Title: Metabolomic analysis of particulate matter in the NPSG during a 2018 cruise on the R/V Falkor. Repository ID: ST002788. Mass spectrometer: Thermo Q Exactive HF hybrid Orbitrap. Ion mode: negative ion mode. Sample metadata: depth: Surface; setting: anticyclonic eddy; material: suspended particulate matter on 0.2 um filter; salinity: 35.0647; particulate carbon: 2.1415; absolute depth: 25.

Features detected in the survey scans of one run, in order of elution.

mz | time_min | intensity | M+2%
73.028 | 13.60 | 3.1e5 | -
249.970 | 13.60 | 2.4e5 | -
93.008 | 13.60 | 2.0e5 | -
325.850 | 13.62 | 2.2e5 | -
89.023 | 13.62 | 2.2e5 | -
173.082 | 13.62 | 1.6e5 | -
352.811 | 13.64 | 2.7e5 | -
277.129 | 13.64 | 2.0e5 | -
284.268 | 13.64 | 1.9e5 | -
256.877 | 13.65 | 5.4e5 | -
61.009 | 13.65 | 2.1e5 | -
157.086 | 13.65 | 1.5e5 | -
96.714 | 13.67 | 6.6e5 | -
60.869 | 13.67 | 6.6e5 | -
60.947 | 13.67 | 2.7e5 | -
234.870 | 13.67 | 2.0e5 | -
103.998 | 13.68 | 4.4e5 | -
236.883 | 13.68 | 1.7e5 | -
155.906 | 13.68 | 1.6e5 | -
131.035 | 13.70 | 5.0e5 | -
164.934 | 13.70 | 4.1e5 | -
101.060 | 13.70 | 3.1e5 | -
254.894 | 13.70 | 2.0e5 | -
60.974 | 13.70 | 1.9e5 | -
218.913 | 13.70 | 1.2e5 | -
336.834 | 13.71 | 5.7e5 | -
61.009 | 13.71 | 1.6e5 | -
215.092 | 13.73 | 1.5e5 | -
348.869 | 13.74 | 4.5e5 | -
346.872 | 13.74 | 3.7e5 | -
256.236 | 13.74 | 3.5e5 | -
134.915 | 13.74 | 2.8e5 | -
274.888 | 13.76 | 3.0e5 | -
61.027 | 13.76 | 2.9e5 | -
272.855 | 13.77 | 3.0e5 | -
93.008 | 13.77 | 2.1e5 | -
85.028 | 13.77 | 1.6e5 | -
192.910 | 13.80 | 3.0e5 | -
240.876 | 13.80 | 1.6e5 | -
154.913 | 13.85 | 1.9e5 | -
196.885 | 13.85 | 1.2e5 | -
61.027 | 13.86 | 2.4e5 | -
156.942 | 13.86 | 1.9e5 | -
214.917 | 13.86 | 1.2e5 | -
61.017 | 13.88 | 5.7e5 | -
210.908 | 13.88 | 4.3e5 | -
114.935 | 13.88 | 2.9e5 | -
215.092 | 13.88 | 2.3e5 | -
185.081 | 13.88 | 1.9e5 | -
129.018 | 13.89 | 2.1e5 | -
257.878 | 13.89 | 1.4e5 | -
227.320 | 13.91 | 2.1e5 | -
87.044 | 13.92 | 2.8e5 | -
99.019 | 13.92 | 1.3e5 | -
273.134 | 13.92 | 1.3e5 | -
180.942 | 13.94 | 2.9e5 | -
125.899 | 13.94 | 2.4e5 | -
154.918 | 13.94 | 1.9e5 | -
187.097 | 13.94 | 1.1e5 | -
135.970 | 13.97 | 1.9e5 | -
296.869 | 13.97 | 1.0e5 | -
205.072 | 13.98 | 2.5e5 | -
61.036 | 13.98 | 2.4e5 | -
137.035 | 13.98 | 1.5e5 | -
61.005 | 13.98 | 1.2e5 | -
71.013 | 13.98 | 1.1e5 | -
60.977 | 14.01 | 1.1e5 | -
94.963 | 14.01 | 9.2e4 | -
131.035 | 14.03 | 3.8e5 | -
157.051 | 14.03 | 3.1e5 | -
189.077 | 14.03 | 2.3e5 | -
191.056 | 14.03 | 1.3e5 | -
231.087 | 14.03 | 8.4e4 | -
61.001 | 14.06 | 6.6e5 | -
189.040 | 14.06 | 1.2e5 | -
85.028 | 14.07 | 1.8e5 | -
61.037 | 14.07 | 1.2e5 | -
96.008 | 14.09 | 1.8e5 | -
117.055 | 14.09 | 8.9e4 | -
94.956 | 14.12 | 2.0e5 | -
90.009 | 14.13 | 3.2e5 | -
133.051 | 14.13 | 2.9e5 | -
93.008 | 14.13 | 2.8e5 | -
76.969 | 14.13 | 2.3e5 | -
160.051 | 14.13 | 2.1e5 | -
186.078 | 14.13 | 2.0e5 | -
172.062 | 14.13 | 2.0e5 | -
187.062 | 14.13 | 1.7e5 | -
199.170 | 14.15 | 3.0e5 | -
128.967 | 14.15 | 1.9e5 | -
83.049 | 14.15 | 1.5e5 | -
111.044 | 14.15 | 8.2e4 | -
194.930 | 14.16 | 3.7e5 | -
289.130 | 14.16 | 1.3e5 | -
184.007 | 14.18 | 7.8e4 | -
60.869 | 14.19 | 5.6e5 | -
142.962 | 14.19 | 1.4e5 | -
61.010 | 14.21 | 1.5e5 | -
133.059 | 14.21 | 9.9e4 | -
61.027 | 14.23 | 2.4e5 | -
117.003 | 14.23 | 1.4e5 | -
94.963 | 14.24 | 1.7e5 | -
196.927 | 14.24 | 1.7e5 | -
60.974 | 14.24 | 1.4e5 | -
219.087 | 14.24 | 1.1e5 | -
65.013 | 14.26 | 7.0e5 | -
68.013 | 14.26 | 6.9e5 | -
136.051 | 14.26 | 6.8e5 | -
121.051 | 14.26 | 6.6e5 | -
105.045 | 14.26 | 6.5e5 | -
122.035 | 14.26 | 6.2e5 | -
118.040 | 14.26 | 6.1e5 | -
163.062 | 14.26 | 5.8e5 | -
159.066 | 14.26 | 5.3e5 | -
123.055 | 14.26 | 5.0e5 | -
150.066 | 14.26 | 4.8e5 | -
81.045 | 14.26 | 4.8e5 | -
133.051 | 14.26 | 4.8e5 | -
107.024 | 14.26 | 4.4e5 | -
82.040 | 14.26 | 4.4e5 | -
65.997 | 14.26 | 3.8e5 | -
110.035 | 14.26 | 3.3e5 | -
124.051 | 14.26 | 3.1e5 | -
173.082 | 14.26 | 2.6e5 | -
146.071 | 14.26 | 2.6e5 | -
116.024 | 14.26 | 2.2e5 | -
185.082 | 14.26 | 1.9e5 | -
137.035 | 14.26 | 1.8e5 | -
164.046 | 14.26 | 1.5e5 | -
113.035 | 14.26 | 1.4e5 | -
191.056 | 14.26 | 1.1e5 | -
60.957 | 14.27 | 2.3e5 | -
100.039 | 14.27 | 9.0e4 | -
226.054 | 14.29 | 9.7e4 | -
66.009 | 14.30 | 5.1e5 | -
99.019 | 14.30 | 2.4e5 | -
108.936 | 14.30 | 1.5e5 | -
103.039 | 14.30 | 1.3e5 | -
140.045 | 14.30 | 1.2e5 | -
149.994 | 14.30 | 1.2e5 | -
72.008 | 14.30 | 9.6e4 | -
112.998 | 14.30 | 9.4e4 | -
111.055 | 14.32 | 2.3e5 | -
61.027 | 14.33 | 2.5e5 | -
216.089 | 14.33 | 1.2e5 | -
128.034 | 14.33 | 1.0e5 | -
60.869 | 14.35 | 5.2e5 | -
60.957 | 14.35 | 1.7e5 | -
115.003 | 14.35 | 9.9e4 | -
160.978 | 14.36 | 1.1e5 | -
158.007 | 14.36 | 1.1e5 | -
190.073 | 14.38 | 1.7e5 | -
83.049 | 14.38 | 1.1e5 | -
60.967 | 14.39 | 4.8e5 | -
61.017 | 14.39 | 3.4e5 | -
94.913 | 14.39 | 2.3e5 | -
166.054 | 14.39 | 1.2e5 | -
136.076 | 14.41 | 1.1e5 | -
134.071 | 14.41 | 8.7e4 | -
60.869 | 14.42 | 5.6e5 | -
95.979 | 14.42 | 1.4e5 | -
60.980 | 14.42 | 1.4e5 | -
61.036 | 14.44 | 1.9e5 | -
187.097 | 14.44 | 1.1e5 | -
83.993 | 14.44 | 1.0e5 | -
96.911 | 14.46 | 2.3e5 | -
60.974 | 14.46 | 1.2e5 | -
120.019 | 14.46 | 8.3e4 | -
185.154 | 14.47 | 8.8e4 | -
60.869 | 14.49 | 5.1e5 | -
93.033 | 14.49 | 2.7e5 | -
180.957 | 14.49 | 9.7e4 | -
96.976 | 14.49 | 8.5e4 | -
92.959 | 14.50 | 4.4e5 | -
184.007 | 14.50 | 1.2e5 | -
243.124 | 14.50 | 1.1e5 | -
155.070 | 14.50 | 8.6e4 | -
150.950 | 14.52 | 1.3e5 | -
116.933 | 14.53 | 1.4e5 | -
234.923 | 14.53 | 9.9e4 | -
105.959 | 14.55 | 2.3e5 | -
149.994 | 14.55 | 1.1e5 | -
94.004 | 14.55 | 1.0e5 | -
214.070 | 14.56 | 3.5e5 | -
171.138 | 14.56 | 2.1e5 | -
125.899 | 14.56 | 1.9e5 | -
61.002 | 14.58 | 6.9e5 | -
115.075 | 14.58 | 4.1e5 | -
60.979 | 14.58 | 1.7e5 | -
158.007 | 14.58 | 1.2e5 | -
227.320 | 14.59 | 1.5e5 | -
117.003 | 14.61 | 1.1e5 | -
61.027 | 14.62 | 2.3e5 | -
219.175 | 14.62 | 2.2e5 | -
79.956 | 14.62 | 1.1e5 | -
136.076 | 14.62 | 8.9e4 | -
138.019 | 14.64 | 1.2e5 | -
243.124 | 14.64 | 1.1e5 | -
199.062 | 14.64 | 8.6e4 | -
83.993 | 14.67 | 1.3e5 | -
